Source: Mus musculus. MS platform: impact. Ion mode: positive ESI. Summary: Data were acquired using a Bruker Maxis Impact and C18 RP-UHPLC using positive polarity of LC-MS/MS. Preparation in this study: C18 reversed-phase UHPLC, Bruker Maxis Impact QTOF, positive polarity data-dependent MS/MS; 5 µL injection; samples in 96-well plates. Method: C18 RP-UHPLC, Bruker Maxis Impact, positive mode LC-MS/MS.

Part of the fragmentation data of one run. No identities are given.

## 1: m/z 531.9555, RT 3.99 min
70.065=6|72.081=5|84.080=5|120.079=100|
121.083=10|129.101=27|141.100=13|169.094=14|
186.121=15|199.107=16|217.131=26|218.134=5|
219.147=49|220.151=7|227.100=32|240.131=10|
245.126=13|246.178=6|247.141=20|315.162=4|
326.168=14|374.167=4|462.232=5|516.783=8|
517.286=6

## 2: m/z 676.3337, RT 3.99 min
70.064=11|104.052=9|120.080=34|129.102=7|
166.085=8|169.095=5|169.132=8|181.094=10|
199.106=7|201.099=7|209.090=8|217.131=21|
219.147=23|226.152=22|227.099=8|229.098=8|
245.126=12|247.141=13|263.136=100|264.140=17|
326.167=13|374.169=7|376.166=20|389.216=11|
431.718=5|536.284=5|633.332=6|676.328=5

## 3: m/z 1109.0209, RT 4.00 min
86.095=18|162.074=17|183.148=20|187.142=11|
203.081=15|211.142=20|212.101=43|233.148=29|
263.133=10|286.168=10|316.154=16|369.175=14|
387.187=11|413.200=10|415.230=100|416.234=26|
500.233=12|527.237=10|599.301=10|640.350=11|
845.406=12|860.444=11|914.129=12|914.461=12|
950.942=20|951.448=26|951.949=19|1109.020=34

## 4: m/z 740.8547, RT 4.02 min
70.065=8|120.079=4|129.101=4|166.084=9|
167.080=9|181.095=5|185.090=14|209.089=6|
217.131=26|226.152=28|233.093=24|245.126=13|
261.087=11|263.136=100|264.139=18|326.168=8|
374.167=4|389.215=9|588.295=5|610.814=9|
611.316=7|633.332=7|714.373=14|715.377=5

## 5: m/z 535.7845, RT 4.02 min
72.080=6|86.096=10|102.053=7|120.081=7|
127.084=19|129.100=5|141.100=24|146.116=40|
148.002=5|155.080=29|169.094=19|173.127=12|
186.121=63|187.124=7|214.116=7|215.134=6|
233.147=23|256.125=14|284.121=100|285.124=15|
300.151=6|369.209=26|370.212=8|397.204=41|
398.206=9|468.277=8|496.272=9|497.274=5

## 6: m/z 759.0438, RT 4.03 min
70.065=14|120.079=100|159.111=19|169.094=16|
180.099=27|217.131=32|219.145=95|226.116=18|
227.101=17|247.141=59|248.145=15|277.151=30|
278.146=16|295.137=16|318.178=15|323.168=33|
380.170=23|392.187=48|397.162=17|410.199=22|
471.237=15|485.234=23|623.800=15|673.338=23|
682.342=21|747.858=25|748.370=19|748.864=17

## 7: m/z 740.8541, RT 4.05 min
70.066=9|86.098=5|120.080=12|129.101=6|
166.084=15|167.081=8|169.131=6|181.095=7|
185.089=17|209.088=8|217.131=22|226.152=23|
233.093=24|245.125=16|261.087=12|263.136=100|
264.140=16|326.170=8|340.131=4|389.215=7|
463.180=14|489.232=8|588.301=6|610.809=10|
611.315=8|633.333=6|714.376=14|715.374=7

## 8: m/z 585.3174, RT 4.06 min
70.065=23|84.080=16|86.097=21|110.070=56|
120.080=18|129.100=27|132.100=29|155.080=28|
169.131=29|173.125=17|180.099=30|183.110=17|
197.125=18|211.106=19|219.131=46|226.152=37|
228.132=83|266.158=27|277.152=100|284.121=87|
369.210=29|372.185=14|377.189=18|395.202=18|
397.202=43|398.209=17|496.266=15|526.237=16

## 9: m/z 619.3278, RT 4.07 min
120.079=92|121.082=8|141.101=12|169.095=16|
199.105=13|204.131=17|217.131=37|219.146=100|
220.150=16|227.100=51|245.126=24|247.141=58|
248.144=11|318.177=8|326.167=36|351.199=31|
374.167=9|445.239=7|450.266=13|460.743=14|
461.244=8|471.218=7|473.233=10|475.988=7|
477.984=14|496.261=8|540.000=32|558.009=11

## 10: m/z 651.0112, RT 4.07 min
70.065=6|120.079=98|121.082=10|129.101=10|
141.100=16|169.095=21|186.122=7|199.105=15|
201.121=7|217.131=38|218.134=7|219.147=100|
220.150=15|227.100=36|230.110=12|240.132=5|
243.132=6|244.090=7|245.126=18|247.141=52|
248.145=9|316.162=7|318.177=8|326.168=20|
374.168=7|473.235=5|544.953=6|545.287=8

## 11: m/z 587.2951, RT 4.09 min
70.065=27|86.096=20|110.069=34|120.079=33|
129.100=25|136.074=18|169.133=23|180.100=28|
183.147=53|197.128=21|211.142=75|217.130=69|
226.152=29|231.168=16|245.125=100|246.128=18|
266.156=25|277.150=79|324.225=19|326.167=17|
343.161=18|358.208=64|395.200=18|441.304=25|
443.297=15|471.290=27|472.296=14|558.011=14

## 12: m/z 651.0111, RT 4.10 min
70.065=7|120.079=100|121.082=9|129.101=13|
141.100=16|169.095=20|186.122=8|199.105=18|
217.131=36|218.134=5|219.147=87|220.150=14|
227.100=38|228.103=5|240.131=6|243.131=5|
244.090=6|245.125=17|247.141=45|248.145=8|
316.162=6|318.177=6|326.167=22|374.167=6|
445.239=5|473.234=5|544.953=5|545.289=6

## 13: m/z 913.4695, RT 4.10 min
132.100=15|155.080=13|219.132=36|229.116=17|
284.121=82|285.124=13|330.162=19|348.173=24|
369.209=19|397.204=46|447.240=16|492.257=14|
496.270=28|625.311=34|633.811=24|634.314=19|
690.353=25|690.855=18|739.889=17|740.388=13|
770.396=14|804.407=17|804.911=17|843.437=100|
844.440=44|845.443=13|884.438=26|913.472=42

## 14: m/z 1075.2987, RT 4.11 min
86.096=26|146.115=58|171.110=25|173.089=30|
199.105=23|203.083=49|233.147=50|247.162=86|
316.165=28|369.174=31|500.231=29|599.298=23|
692.328=30|701.706=23|702.039=31|702.372=22|
707.707=36|708.043=39|708.378=34|769.414=27|
797.925=49|798.427=59|860.112=64|860.445=100|
860.782=77|861.116=51|989.171=33|989.506=27

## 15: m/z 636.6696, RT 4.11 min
84.043=7|86.096=17|102.054=14|110.069=23|
115.086=7|155.090=13|198.120=7|226.116=26|
228.131=9|244.090=16|266.120=24|299.171=9|
305.131=9|322.184=9|323.141=25|331.171=14|
331.673=7|338.127=7|355.158=24|357.172=8|
358.132=8|395.691=20|408.233=29|435.265=17|
436.226=100|437.230=26|548.353=9|550.306=9

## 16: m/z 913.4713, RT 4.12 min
86.096=12|132.100=16|201.120=11|219.132=39|
229.116=22|256.126=15|284.121=100|285.125=15|
330.162=17|348.173=22|369.210=20|397.204=53|
398.208=12|447.239=13|492.254=15|496.271=32|
625.310=33|626.318=13|633.813=21|634.315=14|
690.355=21|690.855=20|739.891=12|804.407=13|
843.437=82|844.440=38|884.436=23|913.472=34

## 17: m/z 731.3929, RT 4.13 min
110.070=9|116.069=19|183.147=6|187.142=100|
188.145=10|211.142=13|215.137=38|216.138=4|
217.079=8|251.148=6|316.181=8|326.204=8|
431.210=10|494.230=8|607.311=7|608.315=4

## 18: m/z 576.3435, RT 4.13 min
70.065=20|86.096=43|127.085=16|129.101=25|
155.080=35|183.146=42|185.161=13|211.143=31|
231.167=36|240.155=16|283.166=12|299.145=53|
331.188=16|342.196=50|342.701=12|356.199=25|
356.692=13|390.724=49|391.229=26|404.721=100|
405.225=62|405.724=16|410.246=28|447.268=28|
447.762=23|461.265=21|461.762=11|467.266=13

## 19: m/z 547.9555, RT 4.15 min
70.065=8|120.079=100|121.083=9|129.100=20|
141.100=9|169.095=8|186.122=12|199.105=13|
217.131=23|219.146=8|227.100=26|245.126=14|
247.139=5|258.142=6|267.147=33|268.149=8|
276.153=5|295.139=22|296.143=5|326.167=11|
333.188=4|394.209=7|461.266=6|462.231=4|
465.245=6|467.249=7|467.750=6

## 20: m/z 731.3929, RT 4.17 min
70.065=7|86.096=9|110.070=9|116.070=22|
120.079=10|143.117=7|183.147=8|187.142=100|
188.145=9|198.086=4|211.138=14|215.135=29|
217.080=13|223.152=4|251.147=7|288.147=5|
316.153=6|316.183=6|326.204=9|327.199=4|
364.230=7|399.182=4|431.208=8|568.789=5|
593.304=5|607.316=6|673.869=4

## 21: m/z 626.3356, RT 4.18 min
86.096=14|120.079=81|121.082=11|141.100=9|
169.095=16|199.105=13|199.177=14|217.131=38|
218.147=30|219.147=94|220.150=16|227.100=51|
244.126=21|245.126=22|247.141=52|248.144=8|
318.177=7|326.167=33|365.214=29|374.166=7|
464.281=11|467.749=16|468.247=9|473.234=11|
503.269=8|541.004=10|623.024=100|624.027=26

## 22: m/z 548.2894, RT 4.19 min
70.066=5|120.079=100|121.082=7|129.100=22|
141.101=6|169.095=6|186.122=7|199.106=9|
217.131=20|218.134=7|219.147=8|227.100=18|
245.126=6|258.142=7|267.146=31|268.146=5|
276.155=6|295.140=21|296.145=6|326.167=7|
394.207=10|404.247=5|461.267=7|467.248=4|
467.752=4

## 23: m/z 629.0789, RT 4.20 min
86.095=24|120.079=100|121.083=13|129.099=12|
159.074=12|169.096=17|187.070=12|199.106=12|
199.178=24|217.131=42|218.145=29|219.146=94|
220.150=18|227.100=45|228.105=10|244.129=31|
245.123=22|247.141=60|248.145=15|326.168=33|
365.215=22|374.166=9|467.747=13|468.248=10|
471.222=10|473.232=11|503.271=10|583.316=10

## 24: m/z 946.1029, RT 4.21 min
70.065=9|159.091=14|183.148=50|188.069=60|
189.076=7|205.095=41|211.141=40|212.101=25|
212.144=8|217.080=26|288.116=18|318.178=23|
415.229=100|416.234=21|427.253=7|454.188=6|
516.206=7|534.214=29|535.215=7|546.266=7|
601.258=7|619.270=7|647.297=12|821.321=12|
845.902=6|916.394=7|934.403=28|935.409=15

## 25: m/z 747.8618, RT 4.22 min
70.065=5|120.080=4|167.079=5|180.099=20|
181.097=5|185.089=12|209.090=5|217.131=20|
226.152=22|233.093=20|245.126=11|261.088=9|
277.152=100|278.154=18|326.167=6|389.215=9|
406.193=4|617.821=5|618.321=8|633.332=6|
714.373=14|715.377=6

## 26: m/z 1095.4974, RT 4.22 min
86.097=18|171.111=21|173.089=23|183.147=23|
188.068=22|203.084=34|205.094=19|211.142=36|
212.100=28|233.147=90|247.161=21|304.182=22|
316.163=22|369.173=18|415.229=100|416.236=25|
640.350=18|678.338=47|679.341=24|698.348=23|
737.302=31|797.926=40|798.427=30|886.770=32|
887.099=44|887.441=24|950.953=23|951.450=21

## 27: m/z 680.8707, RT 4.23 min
70.065=8|110.070=6|171.074=4|183.148=5|
189.086=8|217.079=16|229.152=100|230.155=14|
251.149=6|365.189=4|559.229=5|672.316=5

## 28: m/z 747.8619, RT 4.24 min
70.065=4|120.079=5|129.101=6|167.080=9|
169.131=4|180.100=23|181.098=6|185.090=12|
209.089=5|217.131=22|218.135=4|226.152=21|
233.093=21|245.127=14|261.087=11|277.151=100|
278.155=18|326.168=5|389.215=8|489.231=4|
602.312=5|617.821=7|618.324=6|633.334=6|
714.372=14|715.375=5

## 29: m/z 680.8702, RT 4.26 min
70.066=8|110.070=9|171.075=5|183.148=5|
189.084=9|217.080=17|229.152=100|230.155=13|
251.147=5|316.147=6|445.185=4|559.227=5|
607.313=4|672.315=4

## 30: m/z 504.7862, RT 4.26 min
86.095=12|101.070=10|119.049=4|132.101=7|
136.074=100|137.078=8|183.147=46|184.151=6|
211.142=31|228.168=8|230.150=6|242.145=7|
246.124=5|247.106=6|249.158=27|250.160=7|
264.133=11|265.136=5|277.151=10|292.126=7|
311.205=5|339.198=58|340.203=14|374.204=7|
474.266=6|502.260=19

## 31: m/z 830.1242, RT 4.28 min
86.097=6|116.069=4|129.102=5|144.064=9|
161.090=22|199.179=5|226.119=5|227.172=5|
241.115=8|245.126=4|258.142=100|259.144=16|
267.145=5|295.137=5|300.152=7|411.185=7|
413.233=4|482.216=18|483.226=5|553.295=7|
581.288=12|582.291=5|609.340=5|753.407=6

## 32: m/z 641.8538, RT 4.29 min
84.043=9|86.095=9|101.070=21|130.063=36|
132.100=9|157.094=15|159.090=100|160.093=15|
185.091=14|187.083=10|200.137=11|204.110=14|
231.167=23|242.147=14|256.126=16|273.153=12|
297.152=29|298.116=22|315.141=22|356.189=10|
384.184=64|385.185=14|410.237=12|469.273=15|
497.265=49|498.268=12|610.350=21|611.353=9

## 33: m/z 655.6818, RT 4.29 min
120.079=81|121.082=8|129.100=14|141.100=15|
146.115=7|169.095=21|186.121=7|199.105=11|
217.131=34|219.146=100|220.148=16|227.100=33|
228.105=6|244.089=9|245.125=12|247.141=47|
248.145=9|257.148=5|316.159=6|318.178=8|
326.167=22|374.165=6|462.229=6|542.323=5|
549.626=5|549.964=5|629.312=6|629.822=5

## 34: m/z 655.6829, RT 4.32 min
70.065=7|120.079=100|121.083=10|129.100=14|
141.100=14|146.116=6|169.095=20|186.121=7|
199.105=17|217.131=31|218.134=5|219.146=88|
220.149=14|227.100=36|240.131=5|244.091=7|
245.125=16|247.141=44|248.144=6|257.147=6|
316.161=5|318.176=6|326.168=21|333.187=5|
374.165=7|473.234=5|549.623=5|629.819=5

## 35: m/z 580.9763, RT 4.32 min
120.079=100|121.080=9|129.101=37|141.101=11|
169.095=12|186.122=15|199.107=15|217.132=36|
218.137=6|219.148=12|227.099=35|240.130=8|
245.126=16|246.180=6|247.137=6|258.140=6|
267.146=48|268.150=15|295.140=32|297.152=6|
316.166=6|326.167=10|333.177=6|375.219=7|
394.210=12|462.222=7|473.237=7|516.779=10

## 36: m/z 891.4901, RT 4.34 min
136.074=63|169.132=25|181.095=41|183.148=13|
197.126=24|211.142=18|258.106=16|264.130=10|
275.100=17|292.126=100|293.129=17|310.210=11|
326.167=8|342.235=41|421.167=77|422.170=16|
617.287=15|681.411=33|681.913=27|682.414=12|
730.368=18|731.371=9|745.929=10|746.433=10|
787.388=8|825.944=10|826.449=8|891.491=87

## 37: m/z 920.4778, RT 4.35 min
86.096=16|146.116=48|229.115=16|233.147=69|
284.121=100|285.123=17|344.177=18|362.188=28|
369.208=23|397.204=59|398.206=14|492.256=14|
496.270=34|625.312=44|626.313=15|633.813=30|
634.312=18|690.355=30|690.855=21|739.884=16|
740.389=17|804.409=23|804.908=15|857.451=94|
858.454=45|859.456=14|884.438=27|920.478=42

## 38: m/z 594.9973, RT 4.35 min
70.065=13|86.095=10|132.102=14|136.074=100|
137.074=10|147.040=7|169.131=23|181.095=46|
182.096=7|183.146=19|197.126=13|209.091=7|
211.141=10|227.100=7|230.112=8|245.183=10|
258.070=8|258.106=12|264.132=9|275.100=19|
292.125=60|293.126=10|326.170=7|342.240=7|
410.247=9|421.167=29|518.217=10|593.321=19

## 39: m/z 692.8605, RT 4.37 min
120.079=83|121.082=8|169.095=5|199.105=5|
204.131=11|217.131=16|219.146=7|227.100=26|
245.125=16|247.141=7|267.146=100|268.150=19|
295.141=88|296.144=20|298.170=6|326.168=28|
351.199=17|374.167=5|394.208=24|395.212=7|
450.266=7|460.742=9|465.242=5|471.218=8|
473.231=7|570.283=6|676.358=31|677.362=13

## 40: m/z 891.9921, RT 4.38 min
136.074=75|169.131=29|181.095=48|183.147=24|
197.126=28|211.142=24|258.102=14|264.130=10|
275.100=25|292.125=100|293.130=16|310.210=9|
326.170=13|342.235=46|343.233=9|404.143=9|
421.167=85|422.171=14|617.285=16|681.410=33|
681.911=18|682.415=12|730.371=20|731.369=11|
745.925=10|746.430=9|826.440=9|891.992=82

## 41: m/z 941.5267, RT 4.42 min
136.074=36|169.131=11|181.095=24|183.147=8|
197.126=11|211.142=13|231.167=14|258.105=9|
275.099=11|292.126=69|293.129=11|310.209=8|
324.224=7|421.167=57|422.171=13|441.302=23|
615.864=13|616.365=8|617.286=12|730.370=19|
730.945=20|731.446=16|825.944=17|826.446=15|
826.948=8|882.486=13|882.987=14|941.526=100

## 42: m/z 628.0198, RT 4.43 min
70.065=9|86.096=28|118.085=7|136.074=100|
137.077=11|169.132=26|181.095=47|182.098=7|
183.147=11|197.126=21|211.141=9|230.110=6|
231.167=29|258.073=6|258.105=11|264.129=7|
275.100=15|280.163=5|292.126=73|293.129=14|
310.209=7|326.168=6|393.221=5|404.141=5|
421.167=33|422.169=8|510.799=8|617.285=8

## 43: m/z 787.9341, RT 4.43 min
110.069=4|183.147=4|187.142=70|188.145=7|
215.136=27|229.152=100|230.155=15|251.146=5|
316.183=5|431.209=8|439.289=4|494.230=4|
607.310=4|787.936=6

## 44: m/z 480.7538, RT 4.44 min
70.065=11|86.097=12|91.054=8|120.079=26|
121.082=7|136.074=100|137.076=8|146.115=10|
147.040=9|169.131=12|181.095=34|191.116=17|
192.118=12|197.125=6|209.090=5|212.100=8|
219.111=7|220.114=8|227.099=8|258.104=5|
275.102=6|292.126=22|293.127=5|421.166=7|
436.719=6|445.228=5|457.726=14|458.227=8

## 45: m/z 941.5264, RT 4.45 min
136.074=51|169.131=15|181.095=34|183.147=11|
197.126=17|211.142=16|231.168=18|258.105=13|
264.132=10|275.100=16|292.126=92|293.129=14|
310.209=11|421.167=69|422.171=16|441.303=29|
615.864=15|616.365=10|617.286=15|730.370=20|
730.945=22|731.446=16|825.945=19|826.446=18|
826.949=10|882.486=15|882.988=14|941.527=100

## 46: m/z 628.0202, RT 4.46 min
70.065=12|86.096=33|136.074=100|137.078=9|
169.131=27|181.096=57|183.146=15|197.127=17|
199.106=5|202.084=6|211.141=10|231.168=33|
258.073=7|258.106=15|264.132=9|275.100=18|
280.161=8|292.126=75|293.127=12|310.211=7|
421.167=34|422.170=8|510.798=11|511.302=7|
518.216=6|559.325=5|598.820=7|617.286=10

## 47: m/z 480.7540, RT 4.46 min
70.065=8|72.081=6|86.096=13|91.053=8|
119.047=9|120.079=36|121.081=10|136.074=100|
146.115=13|147.042=8|155.078=6|169.131=17|
181.094=24|191.115=21|192.119=17|219.112=13|
220.117=9|227.101=6|275.100=11|292.125=15|
293.132=9|340.165=6|359.155=7|421.170=11|
436.718=6|457.726=17|471.236=6|478.312=14

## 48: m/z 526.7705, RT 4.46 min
70.065=7|72.081=6|120.079=100|121.083=12|
141.100=11|166.084=35|169.095=18|199.105=24|
217.131=42|218.135=7|219.147=40|220.149=6|
227.100=52|228.100=6|245.125=37|246.129=8|
247.141=29|265.151=9|288.166=6|298.170=6|
316.161=11|318.177=14|326.168=17|374.164=9|
415.229=10|471.218=18|473.233=6|491.247=7

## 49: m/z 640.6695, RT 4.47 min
70.064=7|86.095=20|136.073=100|137.076=6|
143.129=5|147.038=6|164.072=5|169.133=14|
181.096=37|197.125=9|213.090=6|241.079=9|
249.158=6|258.068=5|275.102=15|292.126=16|
293.128=7|421.162=9|423.226=5|436.227=7|
526.257=6|550.314=5|586.808=6|595.304=5

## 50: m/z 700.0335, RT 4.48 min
70.065=5|120.079=100|121.083=9|129.100=9|
141.100=5|169.094=12|186.122=5|199.106=11|
217.131=30|218.134=5|219.146=8|227.100=27|
240.132=4|245.125=15|247.140=6|267.146=77|
268.150=18|295.140=60|296.144=13|316.163=4|
326.168=16|394.207=15|471.218=4|473.235=5|
694.865=15|695.367=11|695.869=6

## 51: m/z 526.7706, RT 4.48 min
70.065=10|72.081=10|103.052=7|120.079=100|
121.081=15|141.097=7|166.083=34|169.096=23|
199.105=28|217.131=42|218.133=9|219.147=43|
220.151=7|227.099=62|228.103=7|245.125=42|
246.125=11|247.140=37|265.150=8|296.159=7|
298.142=8|316.169=9|318.180=15|326.168=15|
374.163=8|415.230=12|420.224=7|471.223=17
